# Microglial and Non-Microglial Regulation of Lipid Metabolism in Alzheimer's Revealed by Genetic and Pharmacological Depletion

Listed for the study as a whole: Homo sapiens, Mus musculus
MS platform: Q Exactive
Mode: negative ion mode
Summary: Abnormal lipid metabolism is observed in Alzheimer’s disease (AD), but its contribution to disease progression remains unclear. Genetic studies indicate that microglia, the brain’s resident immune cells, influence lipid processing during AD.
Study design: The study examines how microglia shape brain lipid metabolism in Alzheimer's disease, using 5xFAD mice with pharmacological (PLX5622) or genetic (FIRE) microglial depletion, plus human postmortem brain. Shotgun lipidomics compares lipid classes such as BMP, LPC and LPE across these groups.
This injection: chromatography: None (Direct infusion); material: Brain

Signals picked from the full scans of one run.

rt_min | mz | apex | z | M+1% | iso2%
2.98 | 780.408 | 4.0e4 | - | - | -
3.00 | 847.502 | 3.8e4 | - | - | -
3.01 | 754.512 | 3.8e4 | - | - | -
3.02 | 858.924 | 3.8e4 | - | - | -
3.02 | 821.466 | 3.7e4 | - | - | -
3.02 | 590.497 | 3.6e4 | - | - | -
3.02 | 809.932 | 3.4e4 | - | - | -
3.02 | 741.499 | 3.2e4 | - | - | -
3.03 | 740.424 | 4.2e4 | - | - | -
3.04 | 988.924 | 3.8e4 | - | - | -
3.04 | 656.572 | 3.6e4 | - | - | -
3.07 | 800.562 | 4.3e4 | - | - | -
3.07 | 870.618 | 4.3e4 | - | - | -
3.07 | 686.950 | 4.2e4 | - | - | -
3.07 | 510.377 | 4.0e4 | - | - | -
3.07 | 504.954 | 3.7e4 | - | - | -
3.07 | 641.525 | 3.4e4 | - | - | -
3.08 | 747.432 | 3.7e4 | - | - | -
3.09 | 776.495 | 4.3e4 | - | - | -
3.09 | 569.440 | 3.6e4 | - | - | -
3.09 | 552.955 | 3.2e4 | - | - | -
3.09 | 843.590 | 3.1e4 | - | - | -
3.10 | 824.527 | 4.1e4 | - | - | -
3.10 | 506.322 | 4.1e4 | - | - | -
3.10 | 577.260 | 4.3e4 | - | - | -
3.10 | 851.609 | 4.1e4 | - | - | -
3.10 | 823.540 | 4.0e4 | - | - | -
3.10 | 877.528 | 3.8e4 | - | - | -
3.11 | 558.952 | 3.8e4 | - | - | -
3.11 | 917.510 | 3.8e4 | - | - | -
3.12 | 861.545 | 3.8e4 | - | - | -
3.12 | 542.372 | 3.7e4 | - | - | -
3.13 | 876.482 | 4.3e4 | - | - | -
3.14 | 759.936 | 3.1e4 | - | - | -
3.15 | 818.579 | 3.9e4 | - | - | -
3.15 | 809.562 | 3.8e4 | - | - | -
3.17 | 874.649 | 4.1e4 | - | - | -
3.18 | 685.587 | 3.5e4 | - | - | -
3.19 | 849.593 | 3.8e4 | - | - | -
3.20 | 850.516 | 3.7e4 | - | - | -
3.20 | 816.545 | 3.3e4 | - | - | -
3.23 | 681.500 | 3.7e4 | - | - | -
3.23 | 877.528 | 3.6e4 | - | - | -
3.24 | 846.478 | 3.2e4 | - | - | -
3.24 | 847.501 | 4.1e4 | - | - | -
3.24 | 626.525 | 3.8e4 | - | - | -
3.24 | 780.408 | 3.5e4 | - | - | -
3.27 | 823.540 | 3.6e4 | - | - | -
3.28 | 910.934 | 4.2e4 | - | - | -
3.28 | 988.924 | 3.7e4 | - | - | -
3.28 | 531.302 | 3.7e4 | - | - | -
3.28 | 783.529 | 3.6e4 | - | - | -
3.28 | 654.556 | 3.3e4 | - | - | -
3.29 | 858.654 | 4.1e4 | - | - | -
3.29 | 747.432 | 4.1e4 | - | - | -
3.29 | 814.719 | 4.0e4 | - | - | -
3.29 | 851.609 | 3.9e4 | - | - | -
3.29 | 821.932 | 3.9e4 | - | - | -
3.29 | 685.587 | 3.8e4 | - | - | -
3.29 | 532.295 | 3.5e4 | - | - | -
3.30 | 874.603 | 3.9e4 | - | - | -
3.30 | 904.555 | 3.5e4 | - | - | -
3.30 | 638.949 | 3.4e4 | - | - | -
3.30 | 895.577 | 3.8e4 | - | - | -
3.31 | 819.570 | 3.5e4 | - | - | -
3.32 | 659.516 | 4.2e4 | - | - | -
3.32 | 890.680 | 3.5e4 | - | - | -
3.34 | 819.609 | 2.9e4 | - | - | -
3.35 | 918.926 | 3.5e4 | - | - | -
3.35 | 833.516 | 3.3e4 | - | - | -
3.36 | 807.569 | 3.6e4 | - | - | -
3.36 | 786.927 | 3.4e4 | - | - | -
3.36 | 655.504 | 3.1e4 | - | - | -
3.37 | 740.424 | 3.7e4 | - | - | -
3.37 | 887.844 | 3.4e4 | - | - | -
3.37 | 577.260 | 3.6e4 | - | - | -
3.37 | 876.482 | 3.4e4 | - | - | -
3.37 | 879.497 | 3.4e4 | - | - | -
3.39 | 776.477 | 4.3e4 | - | - | -
3.40 | 504.954 | 3.0e4 | - | - | -
3.42 | 810.539 | 3.4e4 | - | - | -
3.44 | 893.617 | 3.6e4 | - | - | -
3.44 | 884.444 | 4.2e4 | - | - | -
3.44 | 680.571 | 3.8e4 | - | - | -
3.44 | 652.949 | 3.8e4 | - | - | -
3.45 | 877.668 | 3.9e4 | - | - | -
3.45 | 626.525 | 3.6e4 | - | - | -
3.45 | 910.934 | 3.5e4 | - | - | -
3.45 | 886.441 | 3.4e4 | - | - | -
3.46 | 873.519 | 3.4e4 | - | - | -
3.47 | 656.572 | 3.8e4 | - | - | -
3.47 | 824.527 | 3.4e4 | - | - | -
3.48 | 849.593 | 4.1e4 | - | - | -
3.48 | 874.649 | 3.8e4 | - | - | -
3.48 | 809.933 | 3.4e4 | - | - | -
3.49 | 851.493 | 4.3e4 | - | - | -
3.49 | 759.937 | 4.0e4 | - | - | -
3.50 | 975.917 | 4.2e4 | - | - | -
3.50 | 590.497 | 3.9e4 | - | - | -
3.50 | 806.499 | 3.9e4 | - | - | -
